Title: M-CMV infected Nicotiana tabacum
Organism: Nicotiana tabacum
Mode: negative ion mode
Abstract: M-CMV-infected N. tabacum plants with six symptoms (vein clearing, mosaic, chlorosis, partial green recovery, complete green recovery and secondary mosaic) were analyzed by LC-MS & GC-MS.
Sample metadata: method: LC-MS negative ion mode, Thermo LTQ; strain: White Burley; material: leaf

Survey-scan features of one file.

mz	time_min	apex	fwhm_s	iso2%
536.4	4.72	7.7e2	6	-
685.3	4.72	7.1e2	14	-
187.1	4.73	5.3e3	2	-
417.1	4.73	4.0e3	2	-
525.1	4.73	1.6e3	2	-
221.1	4.73	1.2e3	3	-
364.3	4.73	1.2e3	5	-
262.3	4.73	1.1e3	3	-
264.3	4.73	1.1e3	7	-
737.0	4.73	1.0e3	3	-
524.3	4.73	1.0e3	3	-
591.2	4.73	9.5e2	5	-
400.4	4.73	8.0e2	9	-
500.7	4.73	7.9e2	8	-
476.3	4.73	6.5e2	2	-
437.2	4.73	6.3e2	20	-
425.4	4.73	6.2e2	8	-
547.3	4.74	4.9e3	2	-
549.3	4.74	2.3e3	2	-
737.2	4.74	1.0e3	5	-
420.3	4.74	5.6e2	19	-
394.3	4.74	5.6e2	11	-
270.3	4.75	3.2e3	2	-
567.4	4.75	2.3e3	2	-
479.4	4.75	1.3e3	4	-
398.5	4.75	1.1e3	3	-
261.4	4.75	1.0e3	2	-
843.3	4.75	7.3e2	3	-
475.0	4.75	7.1e2	7	-
472.9	4.75	6.9e2	6	-
666.4	4.75	6.5e2	6	-
618.6	4.75	6.5e2	9	-
497.1	4.75	6.0e2	7	-
689.4	4.75	5.9e2	7	-
482.4	4.75	5.4e2	7	-
835.3	4.75	5.3e2	3	-
610.5	4.75	5.1e2	4	-
335.3	4.75	3.8e3	3	-
367.4	4.75	3.0e3	2	-
602.4	4.75	1.5e3	2	-
356.5	4.75	1.2e3	22	-
396.4	4.75	1.2e3	2	-
629.3	4.75	1.0e3	4	-
626.6	4.75	9.7e2	2	-
631.2	4.75	8.2e2	3	-
693.3	4.75	7.2e2	2	-
628.2	4.75	7.0e2	2	-
502.4	4.75	6.3e2	6	-
719.4	4.75	5.9e2	8	-
679.5	4.75	5.8e2	10	-
608.4	4.75	5.5e2	11	-
569.2	4.76	5.1e3	2	11
305.2	4.76	4.4e3	2	-
90.1	4.76	2.5e3	9	-
325.4	4.76	2.4e3	2	-
328.4	4.76	2.3e3	4	-
362.3	4.76	9.3e2	4	-
190.3	4.76	8.0e2	4	-
598.5	4.76	6.8e2	10	-
619.2	4.76	6.3e2	3	-
531.2	4.76	6.0e2	2	-
380.2	4.76	5.2e2	12	-
470.4	4.76	5.1e2	5	-
518.2	4.76	5.1e2	9	-
446.3	4.76	5.1e2	2	-
343.3	4.77	2.6e3	2	-
609.2	4.77	1.8e3	3	-
264.5	4.77	1.5e3	9	-
854.8	4.77	5.3e2	3	-
432.3	4.77	5.3e2	5	-
735.2	4.77	5.2e2	4	-
327.3	4.78	4.3e3	3	-
646.7	4.78	7.2e2	4	-
416.3	4.78	6.7e2	4	-
585.3	4.79	1.2e3	3	-
160.3	4.79	8.3e2	5	-
634.6	4.79	6.4e2	3	-
498.3	4.79	5.1e2	2	-
228.5	4.80	2.4e3	3	-
480.4	4.80	6.9e2	16	-
275.2	4.80	6.0e2	7	-
593.2	4.80	5.4e2	7	-
627.4	4.80	5.4e2	8	-
561.4	4.80	1.6e3	2	-
423.4	4.80	1.6e3	3	-
527.1	4.80	7.3e2	10	-
632.4	4.80	6.1e2	2	-
624.5	4.80	6.0e2	9	-
533.3	4.80	5.7e2	11	-
710.7	4.80	5.4e2	3	-
617.3	4.80	5.4e2	6	-
298.4	4.81	7.5e2	6	-
673.2	4.81	6.5e2	2	-
575.3	4.82	3.9e3	2	17
396.1	4.82	1.8e3	2	-
790.6	4.82	9.7e2	2	-
436.5	4.82	7.6e2	6	-
442.4	4.82	7.1e2	5	-
690.6	4.82	6.4e2	5	-
652.6	4.82	6.0e2	2	-
447.3	4.83	5.1e3	2	-
367.3	4.83	3.2e3	2	-
551.3	4.83	2.0e3	3	-
178.4	4.83	1.8e3	12	-
552.3	4.83	1.3e3	2	-
338.5	4.83	7.6e2	7	-
559.4	4.83	6.7e2	11	-
428.8	4.83	5.7e2	2	-
459.1	4.83	5.1e2	4	-
351.3	4.84	4.7e3	2	-
803.5	4.84	6.5e2	5	-
469.2	4.84	6.4e2	10	-
670.6	4.84	6.4e2	3	-
597.3	4.84	6.0e2	4	-
266.4	4.84	5.4e2	5	-
204.2	4.84	5.3e2	2	-
440.6	4.84	9.0e2	7	-
392.4	4.84	8.1e2	3	-
504.4	4.84	6.2e2	18	-
601.5	4.84	6.0e2	6	-
498.6	4.84	5.8e2	6	-
464.4	4.84	5.1e2	3	-
841.4	4.85	1.5e3	3	-
466.4	4.85	8.4e2	6	-
612.8	4.85	6.4e2	5	-
578.4	4.85	5.8e2	5	-
538.5	4.85	5.8e2	4	-
774.5	4.85	5.4e2	5	-
534.4	4.85	5.1e2	7	-
282.4	4.86	1.4e3	5	-
384.3	4.86	1.0e3	8	-
426.4	4.86	6.5e2	2	-
665.4	4.86	6.2e2	17	-
160.4	4.87	1.9e3	3	-
363.3	4.87	1.6e3	2	-
584.4	4.87	8.8e2	5	-
773.5	4.87	6.4e2	5	-
809.1	4.87	5.3e2	2	-
422.6	4.87	5.1e2	5	-
410.2	4.88	3.3e3	4	-
521.4	4.88	2.7e3	2	-
362.3	4.88	2.4e3	2	-
619.5	4.88	2.0e3	3	-
482.4	4.88	1.6e3	3	-
789.4	4.88	7.1e2	6	-
711.5	4.88	7.0e2	14	-
692.6	4.88	6.3e2	8	-
505.3	4.89	3.9e3	2	-
425.2	4.89	2.2e3	3	-
602.8	4.89	1.4e3	4	-
588.5	4.89	1.2e3	2	-
832.4	4.89	9.7e2	7	-
618.6	4.89	7.4e2	5	-
671.6	4.89	6.8e2	6	-
529.3	4.89	6.3e2	2	-
525.6	4.89	5.2e2	5	-
694.9	4.89	5.1e2	4	-
423.4	4.89	3.7e3	2	-
790.8	4.89	9.0e2	2	-
701.4	4.89	7.3e2	6	-
703.4	4.89	6.8e2	8	-
727.5	4.89	6.0e2	9	-
380.1	4.90	2.4e3	2	-
413.3	4.90	1.7e3	4	-
382.2	4.90	1.4e3	2	-
611.2	4.90	8.1e2	5	-
550.4	4.90	8.1e2	7	-
561.2	4.90	7.2e2	3	-
444.4	4.90	6.7e2	8	-
660.5	4.90	6.1e2	6	-
497.3	4.90	5.8e2	5	-
322.3	4.90	5.7e2	11	-
739.1	4.90	5.7e2	4	-
339.3	4.91	3.3e3	2	-
399.2	4.91	2.4e3	2	-
456.4	4.91	1.2e3	11	-
326.5	4.91	1.2e3	5	-
729.4	4.91	1.1e3	3	-
700.2	4.91	8.1e2	5	-
653.4	4.91	7.6e2	12	-
617.1	4.91	6.6e2	5	-
726.4	4.91	5.6e2	6	-
598.4	4.91	5.6e2	5	-
531.4	4.91	5.1e2	5	-
607.4	4.92	7.4e2	4	-
646.4	4.92	6.2e2	5	-
744.7	4.92	5.8e2	7	-
657.5	4.92	5.5e2	21	-
401.2	4.93	2.4e3	3	-
759.5	4.93	2.2e3	2	-
306.4	4.93	8.9e2	6	-
390.5	4.93	6.8e2	3	-
670.5	4.93	6.5e2	4	-
638.7	4.93	5.8e2	3	-
625.2	4.93	5.6e2	4	-
344.3	4.93	2.4e3	3	-
626.5	4.93	1.9e3	3	-
503.4	4.93	1.8e3	3	-
254.6	4.93	1.7e3	2	-
392.5	4.93	1.2e3	4	-
